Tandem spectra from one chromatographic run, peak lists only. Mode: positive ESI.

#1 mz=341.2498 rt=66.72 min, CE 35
++++ (above 50% of base peak): m/z 323.2330
+ (below 5%): m/z 247.3127

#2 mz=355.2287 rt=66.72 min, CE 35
++++ (above 50% of base peak): m/z 337.2806
+++ (20-50%): m/z 314.0256
++ (5-20%): m/z 313.2956; 319.2159; 327.3450; 331.8641
+ (below 5%): m/z 242.9433

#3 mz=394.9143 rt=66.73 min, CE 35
++++ (above 50% of base peak): m/z 377.3095
++ (5-20%): m/z 376.2929
+ (below 5%): m/z 385.6535

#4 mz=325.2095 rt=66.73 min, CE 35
++++ (above 50% of base peak): m/z 268.1677; 269.2399
++ (5-20%): m/z 307.2438

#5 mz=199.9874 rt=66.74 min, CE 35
++++ (above 50% of base peak): m/z 158.9663

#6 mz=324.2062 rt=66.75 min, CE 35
++++ (above 50% of base peak): m/z 268.1760

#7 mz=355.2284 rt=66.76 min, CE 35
++++ (above 50% of base peak): m/z 337.1620
+++ (20-50%): m/z 313.7908
++ (5-20%): m/z 326.3815
+ (below 5%): m/z 319.3105

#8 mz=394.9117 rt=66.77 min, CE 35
++++ (above 50% of base peak): m/z 377.4198

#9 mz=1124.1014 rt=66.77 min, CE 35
++++ (above 50% of base peak): m/z 991.4557; 992.2081; 1087.9182; 1089.8186
+++ (20-50%): m/z 890.9360
++ (5-20%): m/z 1087.2491; 1121.9802

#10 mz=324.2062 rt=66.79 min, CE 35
++++ (above 50% of base peak): m/z 268.1562

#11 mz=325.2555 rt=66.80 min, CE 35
++++ (above 50% of base peak): m/z 269.2549
+++ (20-50%): m/z 268.0967
++ (5-20%): m/z 307.2409

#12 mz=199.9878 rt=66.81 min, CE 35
++++ (above 50% of base peak): m/z 158.9345

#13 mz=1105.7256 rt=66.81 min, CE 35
++++ (above 50% of base peak): m/z 1087.8120
+++ (20-50%): m/z 1042.9152; 1048.4680; 1073.4838; 1078.7537
++ (5-20%): m/z 389.4256; 746.1409; 1009.2994

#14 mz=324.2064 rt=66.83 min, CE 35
++++ (above 50% of base peak): m/z 268.1310

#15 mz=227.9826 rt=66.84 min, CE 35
++++ (above 50% of base peak): m/z 186.9158

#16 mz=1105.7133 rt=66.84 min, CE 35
++++ (above 50% of base peak): m/z 980.8312; 1096.7205
+++ (20-50%): m/z 1068.8121; 1072.7997; 1080.5177
++ (5-20%): m/z 1067.5076

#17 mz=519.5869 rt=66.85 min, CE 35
++++ (above 50% of base peak): m/z 483.4094; 501.2073
+++ (20-50%): m/z 443.3184; 447.6594; 473.7875; 502.4572; 511.1808
++ (5-20%): m/z 354.2767; 393.6782; 510.0239

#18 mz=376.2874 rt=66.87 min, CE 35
++++ (above 50% of base peak): m/z 358.1871
+++ (20-50%): m/z 334.9099; 341.1744; 355.8123; 359.1150
++ (5-20%): m/z 284.7934; 293.3221; 313.2057; 340.3062; 352.8220

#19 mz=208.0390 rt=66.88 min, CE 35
++++ (above 50% of base peak): m/z 166.9249
+++ (20-50%): m/z 185.0641
++ (5-20%): m/z 137.9276; 151.0508; 152.0795; 190.0923
+ (below 5%): m/z 95.0621; 134.0515; 186.7784; 198.9448

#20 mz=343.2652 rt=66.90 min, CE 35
++++ (above 50% of base peak): m/z 325.2157

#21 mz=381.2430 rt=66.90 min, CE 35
++++ (above 50% of base peak): m/z 363.2616
++ (5-20%): m/z 321.1747; 335.2532; 339.8795; 362.1775; 371.7701

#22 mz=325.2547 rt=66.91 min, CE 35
++++ (above 50% of base peak): m/z 269.1973
+++ (20-50%): m/z 268.1782
++ (5-20%): m/z 307.2409

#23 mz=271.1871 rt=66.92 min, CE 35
++++ (above 50% of base peak): m/z 253.1759
++ (5-20%): m/z 146.9922; 193.2376; 235.2720
+ (below 5%): m/z 123.1107; 157.0379; 197.1502; 211.1336; 243.2093

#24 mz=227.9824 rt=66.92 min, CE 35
++++ (above 50% of base peak): m/z 186.9443
++ (5-20%): m/z 210.1654

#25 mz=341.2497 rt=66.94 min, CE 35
++++ (above 50% of base peak): m/z 325.2705
++ (5-20%): m/z 324.2441

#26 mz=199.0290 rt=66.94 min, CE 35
++++ (above 50% of base peak): m/z 97.0623; 157.9744
+++ (20-50%): m/z 80.9657; 82.9867; 93.0485; 94.9653; 106.9527; 110.9213; 121.0562; 181.1799

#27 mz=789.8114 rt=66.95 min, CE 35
++++ (above 50% of base peak): m/z 754.0125
+++ (20-50%): m/z 746.3105; 748.5999; 767.1692; 768.5762; 771.4969; 772.2968; 779.4695; 780.9000
++ (5-20%): m/z 765.5882

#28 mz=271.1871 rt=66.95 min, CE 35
++++ (above 50% of base peak): m/z 253.1217
++ (5-20%): m/z 157.0405
+ (below 5%): m/z 147.0701; 171.0934; 193.0555; 235.0964

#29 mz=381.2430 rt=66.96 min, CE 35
++++ (above 50% of base peak): m/z 363.4126
++ (5-20%): m/z 335.0669; 362.2091; 364.3632
+ (below 5%): m/z 323.1513; 339.8639

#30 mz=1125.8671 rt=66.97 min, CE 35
++++ (above 50% of base peak): m/z 1058.0344; 1060.5012; 1071.8252
+++ (20-50%): m/z 990.0654; 1030.0342; 1063.5302; 1080.5605; 1123.5547
++ (5-20%): m/z 1037.7549; 1110.4421

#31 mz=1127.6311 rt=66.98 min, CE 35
++++ (above 50% of base peak): m/z 1119.3058
+++ (20-50%): m/z 1064.4463; 1101.2188; 1122.7578
++ (5-20%): m/z 1111.7378

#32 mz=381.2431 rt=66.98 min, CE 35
++++ (above 50% of base peak): m/z 363.4156
++ (5-20%): m/z 323.1780
+ (below 5%): m/z 339.8935

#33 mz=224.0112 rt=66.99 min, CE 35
++++ (above 50% of base peak): m/z 182.9750
+++ (20-50%): m/z 208.0160
++ (5-20%): m/z 200.8030; 205.1971; 207.0567

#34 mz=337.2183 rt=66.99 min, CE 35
++++ (above 50% of base peak): m/z 319.2897
++ (5-20%): m/z 145.1322; 181.1940; 237.1911; 243.1520; 249.2697; 277.2791; 279.2035; 291.1930; 301.1367

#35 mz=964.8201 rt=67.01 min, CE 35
++++ (above 50% of base peak): m/z 529.4181; 896.7790; 920.4156; 947.7949; 962.8732
+++ (20-50%): m/z 602.4232; 796.4736; 814.6556; 918.3814; 936.4580

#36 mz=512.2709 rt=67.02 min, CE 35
++++ (above 50% of base peak): m/z 453.4534; 465.8454; 483.5832; 493.4336; 494.4315
+++ (20-50%): m/z 338.2294; 424.5022; 454.3101; 471.2831; 495.3991

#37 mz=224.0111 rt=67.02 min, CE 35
++++ (above 50% of base peak): m/z 182.9416
+++ (20-50%): m/z 208.0538
++ (5-20%): m/z 153.0736; 200.8138; 207.0804
+ (below 5%): m/z 205.1395

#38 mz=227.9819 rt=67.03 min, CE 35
++++ (above 50% of base peak): m/z 186.8742
++ (5-20%): m/z 207.2181

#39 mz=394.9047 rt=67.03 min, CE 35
++++ (above 50% of base peak): m/z 377.3637
+++ (20-50%): m/z 376.3770
++ (5-20%): m/z 336.9032

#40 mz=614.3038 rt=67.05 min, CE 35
++++ (above 50% of base peak): m/z 497.4100; 533.5092; 595.5949
+++ (20-50%): m/z 453.3899; 481.9849; 483.2413; 567.4034; 571.6530; 596.7859; 605.2247

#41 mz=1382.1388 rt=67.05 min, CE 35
++++ (above 50% of base peak): m/z 1260.6735

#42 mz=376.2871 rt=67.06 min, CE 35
++++ (above 50% of base peak): m/z 341.1486; 358.3041; 359.0880
+++ (20-50%): m/z 263.3171; 313.2165; 335.0985; 345.1269
++ (5-20%): m/z 205.1152; 306.3614; 366.7734

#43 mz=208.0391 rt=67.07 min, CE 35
++++ (above 50% of base peak): m/z 166.9699
+++ (20-50%): m/z 184.9704
++ (5-20%): m/z 133.0974; 133.9913; 145.0784; 151.1375; 152.0871; 180.1338; 189.9845

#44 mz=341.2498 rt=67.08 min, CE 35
++++ (above 50% of base peak): m/z 323.2222
++ (5-20%): m/z 247.2110

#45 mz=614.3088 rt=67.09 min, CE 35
++++ (above 50% of base peak): m/z 595.8065; 596.5931
+++ (20-50%): m/z 362.3024
++ (5-20%): m/z 495.3904; 531.6386; 533.4608; 538.4614; 563.3680; 575.4857; 590.4825

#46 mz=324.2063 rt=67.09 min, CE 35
++++ (above 50% of base peak): m/z 268.1353; 269.1581
++ (5-20%): m/z 307.2285

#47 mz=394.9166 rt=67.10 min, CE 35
++++ (above 50% of base peak): m/z 377.2571
+ (below 5%): m/z 366.7890

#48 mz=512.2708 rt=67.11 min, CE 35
++++ (above 50% of base peak): m/z 294.9623; 318.2697; 449.4506; 467.3776; 471.0085; 477.3400; 488.3092; 494.3079; 495.3464; 503.1821

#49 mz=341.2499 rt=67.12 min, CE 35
++++ (above 50% of base peak): m/z 323.2506
+ (below 5%): m/z 135.1279; 247.2067; 305.2601

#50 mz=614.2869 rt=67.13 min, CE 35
++++ (above 50% of base peak): m/z 568.1368; 595.4376; 596.4730
+++ (20-50%): m/z 403.1019; 414.5010; 427.2623; 469.2025; 534.4600; 568.7875; 570.5823

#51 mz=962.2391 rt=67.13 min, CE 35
++++ (above 50% of base peak): m/z 615.2945; 801.1299; 941.7154; 943.2830
+++ (20-50%): m/z 672.5369; 926.2116; 936.8930
++ (5-20%): m/z 820.9742; 923.1800

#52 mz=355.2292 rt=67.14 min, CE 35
++++ (above 50% of base peak): m/z 337.2729
+++ (20-50%): m/z 313.8270
++ (5-20%): m/z 336.2592
+ (below 5%): m/z 267.0707; 309.2607; 331.7394

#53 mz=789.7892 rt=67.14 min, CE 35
++++ (above 50% of base peak): m/z 735.8173; 766.4909; 770.6656; 772.1667
+++ (20-50%): m/z 413.3478; 555.2023; 687.3718; 701.7931; 741.8984; 772.9689

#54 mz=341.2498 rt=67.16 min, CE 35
++++ (above 50% of base peak): m/z 323.2798
+ (below 5%): m/z 121.0968

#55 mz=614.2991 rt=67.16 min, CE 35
++++ (above 50% of base peak): m/z 533.9997; 581.5107; 596.1177
+++ (20-50%): m/z 288.8544; 404.4211; 545.3412; 552.5583; 567.6843; 568.5038; 573.2504

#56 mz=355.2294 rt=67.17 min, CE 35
++++ (above 50% of base peak): m/z 337.2684
+++ (20-50%): m/z 313.8719
+ (below 5%): m/z 243.1411; 261.2474; 319.2955

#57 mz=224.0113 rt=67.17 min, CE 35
++++ (above 50% of base peak): m/z 182.9439
+++ (20-50%): m/z 207.0373; 208.0464
++ (5-20%): m/z 200.8335; 205.1792; 206.0484; 210.0617
+ (below 5%): m/z 152.0824; 164.9566

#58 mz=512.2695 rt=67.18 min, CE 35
++++ (above 50% of base peak): m/z 493.8867
+++ (20-50%): m/z 471.1095; 494.9794; 502.6980
++ (5-20%): m/z 390.0184; 412.8317; 424.3854; 466.7714; 483.8725; 498.2318

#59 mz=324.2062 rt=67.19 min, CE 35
++++ (above 50% of base peak): m/z 268.1546

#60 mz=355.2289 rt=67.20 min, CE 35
++++ (above 50% of base peak): m/z 337.3360
+++ (20-50%): m/z 313.7932
++ (5-20%): m/z 319.0341; 326.3849; 336.3881

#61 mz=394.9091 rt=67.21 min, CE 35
++++ (above 50% of base peak): m/z 377.4074
++ (5-20%): m/z 375.2783

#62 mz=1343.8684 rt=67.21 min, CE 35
++++ (above 50% of base peak): m/z 1168.1223
+++ (20-50%): m/z 1297.5247; 1307.7063; 1329.5569

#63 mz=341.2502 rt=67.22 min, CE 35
++++ (above 50% of base peak): m/z 324.3062
+++ (20-50%): m/z 314.3916; 323.3116
++ (5-20%): m/z 175.1512; 301.0604
+ (below 5%): m/z 121.1278; 247.2397; 248.2732

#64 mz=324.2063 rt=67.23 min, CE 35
++++ (above 50% of base peak): m/z 268.1597

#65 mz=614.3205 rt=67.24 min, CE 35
++++ (above 50% of base peak): m/z 595.6254; 596.5500
+++ (20-50%): m/z 233.2355; 319.0522; 331.1187; 368.1694; 514.6583; 568.2333; 571.9554; 605.3862

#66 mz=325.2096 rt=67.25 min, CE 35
++++ (above 50% of base peak): m/z 268.0938; 269.2522
+++ (20-50%): m/z 307.2808

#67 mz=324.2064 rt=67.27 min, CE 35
++++ (above 50% of base peak): m/z 268.1562

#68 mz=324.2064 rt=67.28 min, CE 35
++++ (above 50% of base peak): m/z 268.1288; 269.1649
++ (5-20%): m/z 307.1317
+ (below 5%): m/z 212.1227

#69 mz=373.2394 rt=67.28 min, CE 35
++++ (above 50% of base peak): m/z 355.2614
+++ (20-50%): m/z 326.9146; 331.9188
++ (5-20%): m/z 257.2473; 279.2483; 310.1860; 336.2327; 337.3270; 356.2137; 357.1557

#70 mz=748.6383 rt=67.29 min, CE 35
++++ (above 50% of base peak): m/z 730.0881
+++ (20-50%): m/z 555.1505; 693.0003; 703.1219; 704.1763; 709.5377; 713.2153; 719.6068; 731.1167; 739.4058

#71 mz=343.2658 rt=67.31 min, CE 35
++++ (above 50% of base peak): m/z 325.2299

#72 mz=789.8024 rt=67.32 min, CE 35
++++ (above 50% of base peak): m/z 497.1282; 771.4212; 772.3353
+++ (20-50%): m/z 536.5536; 630.2751; 657.1461; 727.5156; 742.7934; 754.1114; 754.9603

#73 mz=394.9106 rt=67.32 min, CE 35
++++ (above 50% of base peak): m/z 377.3793
+++ (20-50%): m/z 376.3667
++ (5-20%): m/z 335.4166; 341.1987; 349.2607; 385.8585

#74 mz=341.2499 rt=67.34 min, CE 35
++++ (above 50% of base peak): m/z 324.8192
++ (5-20%): m/z 307.2212
+ (below 5%): m/z 297.2877

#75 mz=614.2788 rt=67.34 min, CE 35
++++ (above 50% of base peak): m/z 595.6470
+++ (20-50%): m/z 413.1297; 524.2755; 567.6380; 568.2685; 596.5960; 597.3661
++ (5-20%): m/z 561.9474; 578.3423; 586.3932

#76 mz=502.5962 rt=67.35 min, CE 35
++++ (above 50% of base peak): m/z 484.4113; 485.4458
+++ (20-50%): m/z 252.1200; 456.0693; 481.8270; 493.4160; 494.3394
++ (5-20%): m/z 412.2354; 426.0116; 460.0322

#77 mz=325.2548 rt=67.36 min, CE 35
++++ (above 50% of base peak): m/z 269.1699
+++ (20-50%): m/z 268.1639
++ (5-20%): m/z 307.2404

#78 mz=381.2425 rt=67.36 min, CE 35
++++ (above 50% of base peak): m/z 362.8660
++ (5-20%): m/z 209.0063; 221.2643; 307.1016; 319.0091; 323.2471; 339.9528; 349.3095; 352.7814; 364.2792

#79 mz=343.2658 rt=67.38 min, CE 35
++++ (above 50% of base peak): m/z 325.3633

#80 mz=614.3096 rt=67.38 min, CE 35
++++ (above 50% of base peak): m/z 567.6029; 595.6949; 605.3500
+++ (20-50%): m/z 293.2414; 307.1404; 335.1991; 489.3295; 568.2582; 591.5009; 596.4064

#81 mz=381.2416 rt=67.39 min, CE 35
++++ (above 50% of base peak): m/z 363.3938
++ (5-20%): m/z 293.1729; 307.2386; 321.7233; 323.3297; 335.2231; 352.9469; 364.2857
+ (below 5%): m/z 340.2232; 360.1795

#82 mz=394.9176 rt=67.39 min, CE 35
++++ (above 50% of base peak): m/z 377.3661
+++ (20-50%): m/z 376.6731
++ (5-20%): m/z 307.2308; 367.1846

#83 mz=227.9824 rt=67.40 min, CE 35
++++ (above 50% of base peak): m/z 186.9292
++ (5-20%): m/z 211.1711
+ (below 5%): m/z 185.0575; 209.9631

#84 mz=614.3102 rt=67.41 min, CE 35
++++ (above 50% of base peak): m/z 577.6506; 595.5425; 596.3956; 614.3062
+++ (20-50%): m/z 499.4055; 508.8589; 533.4930; 558.5738; 568.3020; 579.3834

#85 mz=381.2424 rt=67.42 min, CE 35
++++ (above 50% of base peak): m/z 363.4312
++ (5-20%): m/z 339.9919; 353.1440; 362.7387
+ (below 5%): m/z 325.3024

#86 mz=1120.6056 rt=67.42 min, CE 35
++++ (above 50% of base peak): m/z 984.9136; 990.0608; 1029.0371; 1077.0149; 1078.0098
+++ (20-50%): m/z 766.2670; 1075.9104

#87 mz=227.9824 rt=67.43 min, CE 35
++++ (above 50% of base peak): m/z 186.9273
++ (5-20%): m/z 170.1493; 207.2135
+ (below 5%): m/z 95.0459; 211.1583

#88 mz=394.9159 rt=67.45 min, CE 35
++++ (above 50% of base peak): m/z 377.3661

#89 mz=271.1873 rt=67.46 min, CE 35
++++ (above 50% of base peak): m/z 253.1293
+ (below 5%): m/z 225.0428

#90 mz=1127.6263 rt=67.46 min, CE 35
++++ (above 50% of base peak): m/z 1096.6487
+++ (20-50%): m/z 890.7523; 955.3512; 1037.5978; 1058.0862; 1110.4021
++ (5-20%): m/z 1097.5005

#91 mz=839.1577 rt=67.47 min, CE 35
++++ (above 50% of base peak): m/z 623.6736; 745.6133; 793.3235; 802.6102; 829.6489
+++ (20-50%): m/z 523.4191; 671.4924; 723.5532; 795.2764; 825.2098

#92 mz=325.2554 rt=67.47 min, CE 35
++++ (above 50% of base peak): m/z 269.1709
+++ (20-50%): m/z 268.1638

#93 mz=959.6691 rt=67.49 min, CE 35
++++ (above 50% of base peak): m/z 813.2744; 878.8071; 895.0275; 917.4890; 923.2200; 941.0015; 945.1348
+++ (20-50%): m/z 914.3942; 941.7251; 957.2354

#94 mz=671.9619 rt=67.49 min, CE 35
++++ (above 50% of base peak): m/z 653.7165
+++ (20-50%): m/z 326.7634; 337.1004; 341.3539; 558.0336; 585.3355; 633.1363; 641.4578; 654.9984; 663.6176

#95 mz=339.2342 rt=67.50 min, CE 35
++++ (above 50% of base peak): m/z 321.2776
++ (5-20%): m/z 245.2495; 303.2147; 311.3376; 320.2726
+ (below 5%): m/z 279.3088; 293.2064

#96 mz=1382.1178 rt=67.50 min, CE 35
++++ (above 50% of base peak): m/z 1148.5962; 1323.8433
++ (5-20%): m/z 1194.6227

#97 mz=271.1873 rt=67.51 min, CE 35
++++ (above 50% of base peak): m/z 253.1727
+ (below 5%): m/z 147.0052; 193.1535

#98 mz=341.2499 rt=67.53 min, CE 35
++++ (above 50% of base peak): m/z 323.2599
++ (5-20%): m/z 121.0564

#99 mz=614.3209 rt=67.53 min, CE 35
++++ (above 50% of base peak): m/z 484.8344; 521.6220; 591.0842; 595.2675; 596.3730; 605.2784
+++ (20-50%): m/z 476.7607; 496.7918; 568.5970; 608.4326

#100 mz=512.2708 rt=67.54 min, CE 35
++++ (above 50% of base peak): m/z 494.2691
+++ (20-50%): m/z 258.8922; 336.3947; 359.1528; 452.6926; 470.9765; 493.5645; 495.3160
++ (5-20%): m/z 451.4688; 505.8766

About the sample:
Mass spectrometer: LTQ-FT (Thermo Fisher Scientific)
This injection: a blank or control run
Title: LC-MS analysis of parsley
Repository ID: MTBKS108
